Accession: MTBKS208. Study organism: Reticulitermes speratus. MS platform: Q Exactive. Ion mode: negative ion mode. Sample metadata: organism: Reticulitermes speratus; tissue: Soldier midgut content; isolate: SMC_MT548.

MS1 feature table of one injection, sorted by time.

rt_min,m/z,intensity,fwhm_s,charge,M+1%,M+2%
8.53,318.9063,1.4e4,11,-,-,-
8.55,430.9205,1.9e4,6,-,-,-
8.57,381.8587,1.5e4,60,-,-,-
8.57,439.8143,1.2e4,15,-,-,-
8.61,437.8469,1.7e4,40,-,-,-
8.61,445.8307,1.5e4,26,-,-,-
8.61,321.9204,1.4e4,33,-,-,-
8.63,333.8945,1.9e4,13,-,-,-
8.63,276.9948,1.8e4,24,-,-,-
8.63,358.8193,1.6e4,78,-,-,-
8.63,300.9616,1.5e4,48,-,-,-
8.63,353.8547,1.4e4,23,-,-,-
8.63,296.8994,1.3e4,41,-,-,-
8.63,488.8077,1.3e4,16,-,-,-
8.67,334.9500,2.7e4,77,-,-,-
8.67,392.8691,1.9e4,55,-,-,-
8.67,412.8517,1.6e4,48,-,-,-
8.67,418.8453,1.6e4,15,-,-,-
8.67,356.9213,1.4e4,15,-,-,-
8.67,363.9033,1.4e4,55,-,-,-
8.70,321.2099,2.1e4,8,-,-,-
8.70,459.8373,1.8e4,15,-,-,-
8.70,327.9549,1.3e4,26,-,-,-
8.72,444.8873,2.3e4,25,-,-,-
8.72,391.8719,2.1e4,58,-,-,-
8.72,375.8772,1.8e4,76,-,-,-
8.72,476.8482,1.8e4,21,-,-,-
8.72,412.8646,1.6e4,17,-,-,-
8.72,284.9500,1.4e4,13,-,-,-
8.72,238.9961,1.3e4,17,-,-,-
8.75,550.7977,1.9e4,50,-,-,-
8.75,345.8926,1.4e4,18,-,-,-
8.75,360.9549,1.3e4,22,-,-,-
8.77,414.8768,2.4e4,8,-,-,-
8.77,517.8321,2.3e4,108,-,-,-
8.77,509.7953,1.4e4,12,-,-,-
8.77,364.8761,1.3e4,43,-,-,-
8.77,348.9547,1.3e4,35,-,-,-
8.80,250.9073,1.7e4,27,-,-,-
8.80,340.8549,1.6e4,24,-,-,-
8.80,389.9080,1.5e4,63,-,-,-
8.80,408.8940,1.5e4,17,-,-,-
8.80,336.8798,1.2e4,16,-,-,-
8.82,343.1237,1.2e4,34,-,-,-
8.86,382.8853,1.9e4,88,-,-,-
8.86,474.8332,1.7e4,29,-,-,-
8.86,475.8076,1.4e4,15,-,-,-
8.86,393.8302,1.4e4,19,-,-,-
8.89,361.8892,2.5e4,179,-,-,-
8.89,237.9298,1.3e4,44,-,-,-
8.92,619.2877,2.0e4,16,-,-,-
8.92,459.8370,1.6e4,96,-,-,-
8.92,237.8970,1.6e4,147,-,-,-
8.92,401.8824,1.4e4,32,-,-,-
8.92,302.9424,1.4e4,97,-,-,-
8.92,248.8996,1.4e4,88,-,-,-
8.95,426.8061,1.6e4,24,-,-,-
8.98,414.9114,1.9e4,68,-,-,-
8.98,280.9825,1.8e4,45,-,-,-
8.98,259.0221,1.8e4,160,-,-,-
8.98,310.8797,1.6e4,64,-,-,-
9.01,397.2258,2.8e4,8,-,-,-
9.01,595.2879,2.8e4,12,-,-,-
9.01,480.1691,1.3e4,10,-,-,-
9.01,300.0487,1.2e4,7,-,-,-
9.04,466.8161,2.0e4,30,-,-,-
9.04,488.8775,1.9e4,40,-,-,-
9.04,226.9656,1.7e4,71,-,-,-
9.04,491.8235,1.5e4,25,-,-,-
9.04,321.9206,1.4e4,17,-,-,-
9.04,420.8917,1.3e4,27,-,-,-
9.04,260.9828,1.3e4,63,-,-,-
9.06,391.8512,1.5e4,22,-,-,-
9.06,378.8672,1.4e4,10,-,-,-
9.09,406.8460,1.8e4,80,-,-,-
9.09,295.9157,1.8e4,24,-,-,-
9.09,404.8466,1.8e4,40,-,-,-
9.09,480.9893,1.3e4,15,-,-,-
9.09,393.1710,1.2e4,16,-,-,-
9.11,250.9075,1.4e4,11,-,-,-
9.11,241.9460,1.4e4,44,-,-,-
9.11,394.8392,1.3e4,15,-,-,-
9.14,343.0448,1.5e4,26,-,-,-
9.14,434.8934,1.3e4,32,-,-,-
9.14,313.8714,1.3e4,39,-,-,-
9.17,472.9041,1.9e4,32,-,-,-
9.17,520.7758,1.3e4,12,-,-,-
9.20,474.8342,1.8e4,59,-,-,-
9.20,421.8414,1.5e4,70,-,-,-
9.20,434.8716,1.5e4,33,-,-,-
9.20,308.9267,1.4e4,54,-,-,-
9.22,374.8456,1.5e4,47,-,-,-
9.22,410.8840,1.5e4,28,-,-,-
9.22,523.7726,1.4e4,20,-,-,-
9.22,618.7853,1.3e4,24,-,-,-
9.22,573.7888,1.3e4,37,-,-,-
9.22,268.8740,1.2e4,15,-,-,-
9.26,421.2260,3.0e4,7,-,-,-
9.26,427.8569,1.8e4,18,-,-,-
9.26,469.7800,1.7e4,24,-,-,-
9.26,299.8819,1.5e4,52,-,-,-
9.26,298.9140,1.4e4,60,-,-,-
9.26,273.8812,1.4e4,51,-,-,-
9.26,437.8466,1.3e4,31,-,-,-
9.28,353.8546,1.7e4,51,-,-,-
9.28,281.0031,1.4e4,65,-,-,-
9.28,294.9541,1.4e4,85,-,-,-
9.28,452.2417,1.3e4,8,-,-,-
9.28,430.9206,1.3e4,38,-,-,-
9.31,297.1526,2.2e4,180,-,-,-
9.31,412.8517,1.5e4,20,-,-,-
9.36,264.9530,1.5e4,37,-,-,-
9.36,550.7978,1.4e4,6,-,-,-
9.36,391.8720,1.4e4,33,-,-,-
9.39,648.9133,2.3e4,59,-,-,-
9.39,359.9732,2.1e4,36,-,-,-
9.39,292.9578,1.9e4,73,-,-,-
9.39,360.8803,1.6e4,9,-,-,-
9.39,257.9129,1.4e4,49,-,-,-
9.41,400.8569,2.1e4,37,-,-,-
9.41,316.9472,1.8e4,54,-,-,-
9.41,417.2851,1.6e4,39,-,-,-
9.41,313.2382,1.5e4,48,-,-,-
9.41,300.9118,1.5e4,38,-,-,-
9.41,350.9231,1.3e4,33,-,-,-
9.44,421.8413,2.0e4,43,-,-,-
9.44,508.8736,1.5e4,9,-,-,-
9.44,263.9554,1.4e4,20,-,-,-
9.47,501.8578,2.2e4,80,-,-,-
9.47,475.8085,2.2e4,16,-,-,-
9.50,534.8031,2.3e4,15,-,-,-
9.50,453.8210,1.9e4,57,-,-,-
9.50,281.9497,1.5e4,14,-,-,-
9.50,462.8265,1.4e4,11,-,-,-
9.50,336.8799,1.3e4,33,-,-,-
9.53,296.9970,1.9e4,11,-,-,-
9.53,268.8737,1.8e4,19,-,-,-
9.53,379.8772,1.7e4,23,-,-,-
9.53,494.8201,1.6e4,41,-,-,-
9.53,455.7865,1.6e4,27,-,-,-
9.53,277.1442,1.5e4,17,-,-,-
9.53,417.8538,1.4e4,19,-,-,-
9.53,393.1715,1.4e4,23,-,-,-
9.56,524.8478,2.1e4,142,-,-,-
9.56,406.8461,2.0e4,15,-,-,-
9.56,389.9081,1.8e4,17,-,-,-
9.56,272.9591,1.4e4,26,-,-,-
9.56,327.8867,1.4e4,22,-,-,-
9.59,660.7086,1.8e4,24,-,-,-
9.59,430.8848,1.6e4,25,-,-,-
9.59,445.8313,1.6e4,57,-,-,-
9.59,381.8588,1.4e4,43,-,-,-
9.59,377.8670,1.3e4,52,-,-,-
9.59,307.8900,1.3e4,13,-,-,-
9.62,619.2887,1.8e4,8,-,-,-
9.62,492.8048,1.5e4,22,-,-,-
9.62,277.8767,1.4e4,7,-,-,-
9.62,427.8579,1.3e4,24,-,-,-
9.65,225.9594,1.6e4,104,-,-,-
9.65,283.9290,1.2e4,40,-,-,-
9.67,420.8915,1.8e4,46,-,-,-
9.67,345.8923,1.3e4,15,-,-,-
9.70,279.8566,1.8e4,33,-,-,-
9.70,402.9382,1.6e4,95,-,-,-
9.70,291.8744,1.4e4,62,-,-,-
9.70,230.9857,1.3e4,47,-,-,-
9.72,491.8237,1.4e4,37,-,-,-
9.72,305.8845,1.2e4,26,-,-,-
9.75,457.8344,2.0e4,13,-,-,-
9.75,469.7799,1.8e4,38,-,-,-
9.75,703.2614,1.7e4,13,-,-,-
9.75,296.9472,1.7e4,151,-,-,-
9.75,325.8536,1.7e4,16,-,-,-
9.75,232.8969,1.3e4,19,-,-,-
9.78,342.8960,3.3e4,33,-,-,-
9.78,497.2510,3.2e4,11,-,-,-
9.78,521.2129,2.2e4,190,-,-,-
9.78,334.8637,2.1e4,14,-,-,-
9.78,252.9963,1.8e4,34,-,-,-
9.78,318.9063,1.6e4,31,-,-,-
9.78,518.8304,1.5e4,13,-,-,-
9.78,575.7848,1.4e4,20,-,-,-
9.78,313.8712,1.4e4,23,-,-,-
9.78,378.8676,1.4e4,11,-,-,-
9.78,418.8450,1.3e4,24,-,-,-
9.78,343.1239,1.3e4,26,-,-,-
9.81,437.8132,3.3e4,40,-,-,-
9.81,466.8161,3.0e4,10,-,-,-
9.81,305.8603,2.4e4,13,-,-,-
9.81,534.8044,2.3e4,12,-,-,-
9.81,469.8297,2.3e4,26,-,-,-
9.81,406.8458,2.1e4,10,-,-,-
9.81,450.8434,2.0e4,11,-,-,-
9.81,403.8488,2.0e4,104,-,-,-
9.81,521.7738,1.9e4,30,-,-,-
9.81,410.8118,1.8e4,12,-,-,-
9.81,511.7911,1.7e4,26,-,-,-
9.81,394.8393,1.7e4,28,-,-,-
9.81,300.9617,1.7e4,175,-,-,-
9.81,396.8374,1.6e4,23,-,-,-
9.81,350.9231,1.5e4,35,-,-,-
9.81,276.9065,1.5e4,47,-,-,-
9.81,297.8269,1.4e4,15,-,-,-
9.84,410.9339,1.7e4,10,-,-,-
9.84,431.8784,1.5e4,37,-,-,-
9.88,550.7979,1.9e4,132,-,-,-
9.88,480.9896,1.9e4,41,-,-,-
9.88,412.8513,1.5e4,30,-,-,-
9.88,327.8867,1.2e4,41,-,-,-
9.91,413.2119,2.1e4,104,-,-,-
9.91,308.9267,1.5e4,113,-,-,-
9.91,344.8771,1.4e4,30,-,-,-
9.94,442.8332,1.2e4,13,-,-,-
9.96,359.8979,1.7e4,55,-,-,-
9.96,463.8517,1.5e4,18,-,-,-
9.96,419.9841,1.4e4,27,-,-,-
9.99,426.9074,2.0e4,27,-,-,-
9.99,487.1579,1.6e4,12,-,-,-
9.99,573.7881,1.5e4,30,-,-,-
9.99,414.9110,1.4e4,21,-,-,-
9.99,357.0607,1.4e4,37,-,-,-
10.01,444.9098,2.5e4,31,-,-,-
10.01,423.1609,2.0e4,11,-,-,-
10.01,265.8506,2.0e4,65,-,-,-
10.01,260.9829,1.9e4,20,-,-,-
10.01,273.8812,1.8e4,20,-,-,-
10.01,427.8575,1.8e4,8,-,-,-
10.01,434.1641,1.7e4,32,-,-,-
10.01,566.7715,1.6e4,26,-,-,-
10.01,365.2302,1.5e4,29,-,-,-
10.01,533.8052,1.4e4,17,-,-,-
10.01,475.8086,1.3e4,23,-,-,-
10.05,459.1631,2.9e4,14,-,-,-
10.05,461.1581,2.5e4,16,-,-,-
10.05,410.1614,2.3e4,9,-,-,-
10.05,249.9838,1.9e4,183,-,-,-
10.05,523.7737,1.8e4,9,-,-,-
10.05,232.9139,1.7e4,31,-,-,-
10.05,351.9038,1.5e4,9,-,-,-
10.05,634.7610,1.4e4,27,-,-,-
10.05,295.0430,1.3e4,18,-,-,-
10.08,404.8462,3.4e4,14,-,-,-
10.08,471.1134,3.4e4,7,-,-,-
10.08,305.8605,2.0e4,9,-,-,-
10.08,411.8378,1.6e4,14,-,-,-
10.08,302.9424,1.5e4,43,-,-,-
10.08,250.9074,1.5e4,52,-,-,-
10.08,256.9366,1.4e4,11,-,-,-
10.08,572.7903,1.3e4,17,-,-,-
10.10,296.8994,1.6e4,53,-,-,-
10.10,389.9077,1.3e4,14,-,-,-
10.14,353.8952,2.7e4,26,-,-,-
10.14,703.2628,1.7e4,14,-,-,-
10.14,660.7091,1.6e4,16,-,-,-
10.14,294.9538,1.5e4,100,-,-,-
10.17,346.8725,1.4e4,7,-,-,-
10.17,342.8243,1.4e4,53,-,-,-
10.17,511.8166,1.4e4,28,-,-,-
10.17,291.8744,1.3e4,9,-,-,-
10.20,410.2671,1.9e4,13,-,-,-
10.20,425.8628,1.8e4,85,-,-,-
10.20,226.9657,1.8e4,54,-,-,-
10.20,377.8663,1.7e4,14,-,-,-
10.20,278.9868,1.7e4,16,-,-,-
10.20,416.8782,1.7e4,66,-,-,-
10.20,391.8718,1.6e4,86,-,-,-
10.20,492.8205,1.6e4,17,-,-,-
10.23,453.8570,2.2e4,95,-,-,-
10.23,241.9460,1.4e4,30,-,-,-
10.23,383.1605,1.3e4,20,-,-,-
10.26,485.8388,2.1e4,22,-,-,-
10.26,376.8904,1.8e4,131,-,-,-
10.26,468.8167,1.4e4,15,-,-,-
10.26,312.1717,1.4e4,24,-,-,-
10.26,547.1532,1.2e4,13,-,-,-
10.28,445.8316,2.3e4,44,-,-,-
10.28,307.9368,2.2e4,44,-,-,-
10.28,300.9117,1.6e4,80,-,-,-
10.28,478.8161,1.5e4,34,-,-,-
10.28,463.8524,1.5e4,10,-,-,-
10.28,348.9836,1.4e4,55,-,-,-
10.28,472.9043,1.3e4,21,-,-,-
10.31,280.9825,1.9e4,65,-,-,-
10.31,606.0730,1.8e4,17,-,-,-
10.31,348.8694,1.8e4,38,-,-,-
10.31,248.8996,1.7e4,117,-,-,-
10.31,340.8577,1.4e4,21,-,-,-
10.31,291.9105,1.4e4,45,-,-,-
10.31,534.8038,1.3e4,21,-,-,-
10.31,379.8768,1.3e4,23,-,-,-
10.31,300.9195,1.3e4,20,-,-,-
10.31,257.9128,1.3e4,20,-,-,-
10.31,342.8539,1.2e4,30,-,-,-
10.34,501.8572,1.7e4,24,-,-,-
10.34,358.8192,1.5e4,49,-,-,-
10.34,491.8235,1.5e4,28,-,-,-
10.34,280.9166,1.3e4,108,-,-,-
10.34,439.8134,1.3e4,32,-,-,-
10.34,294.9017,1.3e4,17,-,-,-
10.36,317.8797,2.0e4,33,-,-,-
10.36,311.8514,1.7e4,81,-,-,-
10.36,469.7794,1.5e4,31,-,-,-
10.36,492.8047,1.4e4,14,-,-,-
10.36,444.9100,1.3e4,12,-,-,-
10.36,488.8071,1.3e4,24,-,-,-
10.39,459.3321,2.5e4,151,-,-,-
10.39,408.8596,1.4e4,12,-,-,-
10.39,500.7831,1.3e4,15,-,-,-
10.39,486.7878,1.3e4,35,-,-,-
10.42,392.8689,2.4e4,26,-,-,-
10.42,521.8110,1.9e4,55,-,-,-
10.42,703.2617,1.5e4,18,-,-,-
10.45,232.9439,1.8e4,115,-,-,-
10.45,414.8771,1.8e4,15,-,-,-
10.48,480.9893,1.7e4,47,-,-,-
10.48,348.8898,1.3e4,30,-,-,-
10.48,418.8448,1.3e4,25,-,-,-
10.50,292.9670,1.5e4,25,-,-,-
10.53,298.2465,2.2e4,110,-,-,-
10.53,364.8867,1.8e4,97,-,-,-
10.53,518.8309,1.5e4,20,-,-,-
10.55,262.9115,2.4e4,15,-,-,-
10.55,375.8771,2.3e4,85,-,-,-
10.55,402.9381,1.4e4,17,-,-,-
10.55,370.9309,1.3e4,15,-,-,-
10.58,259.0221,1.8e4,212,-,-,-
10.58,478.8508,1.8e4,47,-,-,-
10.58,444.8871,1.7e4,28,-,-,-
10.61,426.9076,2.4e4,30,-,-,-
10.61,380.8636,1.8e4,10,-,-,-
10.61,350.9231,1.6e4,20,-,-,-
10.61,298.9637,1.6e4,25,-,-,-
10.61,268.8737,1.4e4,15,-,-,-
10.61,382.8850,1.4e4,20,-,-,-
10.61,294.8847,1.2e4,28,-,-,-
10.64,348.8427,1.8e4,17,-,-,-
10.64,532.9243,1.7e4,14,-,-,-
10.64,426.8057,1.3e4,25,-,-,-
10.64,486.8325,1.2e4,11,-,-,-
10.66,326.8518,1.7e4,67,-,-,-
10.66,417.2853,1.4e4,45,-,-,-
10.66,306.9448,1.4e4,56,-,-,-
10.66,281.0032,1.3e4,12,-,-,-
10.69,788.9751,2.9e4,33,-,-,-
10.69,469.8298,2.3e4,74,-,-,-
10.69,492.8551,1.6e4,28,-,-,-
10.69,420.8916,1.5e4,14,-,-,-
10.73,660.7086,1.7e4,26,-,-,-
10.73,458.8608,1.7e4,64,-,-,-
10.73,389.9078,1.6e4,55,-,-,-
10.76,298.9136,1.5e4,28,-,-,-
10.76,253.9184,1.5e4,120,-,-,-
10.76,291.9107,1.5e4,22,-,-,-
10.76,498.7831,1.5e4,21,-,-,-
10.76,232.8969,1.2e4,27,-,-,-
10.78,488.8779,1.5e4,29,-,-,-
10.78,338.8868,1.4e4,19,-,-,-
10.78,489.8268,1.3e4,31,-,-,-
10.78,284.9496,1.3e4,34,-,-,-
10.78,294.9143,1.3e4,74,-,-,-
10.80,393.8930,2.0e4,65,-,-,-
10.80,492.8046,1.8e4,28,-,-,-
10.80,495.8428,1.4e4,17,-,-,-
10.83,396.8904,2.2e4,101,-,-,-
10.83,378.8443,1.3e4,15,-,-,-
10.83,312.1718,1.2e4,34,-,-,-
10.86,414.8771,1.6e4,24,-,-,-
10.86,606.0729,1.6e4,10,-,-,-
10.86,268.9721,1.5e4,127,-,-,-
10.89,342.8770,2.8e4,12,-,-,-
10.89,366.8861,1.7e4,29,-,-,-
10.89,342.8244,1.5e4,20,-,-,-
10.91,416.3377,3.0e4,7,-,-,-
10.91,385.8338,1.4e4,11,-,-,-
10.94,236.9290,2.2e4,72,-,-,-
10.94,374.8457,1.5e4,54,-,-,-
10.94,306.9088,1.4e4,37,-,-,-
10.94,327.8866,1.3e4,55,-,-,-
10.94,523.7734,1.3e4,15,-,-,-
10.94,257.9128,1.3e4,14,-,-,-
10.94,431.8915,1.2e4,20,-,-,-
10.97,469.7799,1.8e4,26,-,-,-
10.97,408.8599,1.8e4,36,-,-,-
10.97,310.8798,1.5e4,78,-,-,-
10.97,315.0499,1.4e4,12,-,-,-
11.01,406.8462,2.0e4,32,-,-,-
11.01,518.8308,1.8e4,22,-,-,-
11.01,306.0762,1.6e4,53,-,-,-
11.01,412.8654,1.4e4,24,-,-,-
11.01,231.8707,1.4e4,17,-,-,-
11.01,276.9949,1.3e4,69,-,-,-
11.01,362.8639,1.3e4,12,-,-,-
11.04,369.9216,1.2e4,68,-,-,-
11.04,410.8836,1.2e4,9,-,-,-
11.07,500.2774,2.9e4,14,-,-,-
11.07,474.8335,1.9e4,132,-,-,-
11.09,521.8102,2.1e4,24,-,-,-
11.09,340.9063,1.7e4,174,-,-,-
11.11,403.8485,1.7e4,75,-,-,-
11.11,427.8573,1.5e4,40,-,-,-
